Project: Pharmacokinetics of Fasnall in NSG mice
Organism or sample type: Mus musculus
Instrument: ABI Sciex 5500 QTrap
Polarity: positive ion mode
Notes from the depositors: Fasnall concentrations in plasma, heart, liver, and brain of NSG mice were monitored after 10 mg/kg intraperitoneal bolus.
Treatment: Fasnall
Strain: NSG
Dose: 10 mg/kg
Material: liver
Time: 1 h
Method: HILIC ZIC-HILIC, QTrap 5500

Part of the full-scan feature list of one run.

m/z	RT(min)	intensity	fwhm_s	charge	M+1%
122.027	6.05	3.4e4	34	-	-
60.080	8.73	9.3e2	31	-	-
635.800	9.02	2.0e2	23	-	-
60.080	10.57	2.7e6	18	-	-
60.080	12.75	9.4e3	6	-	-
60.080	13.97	1.2e3	4	-	-
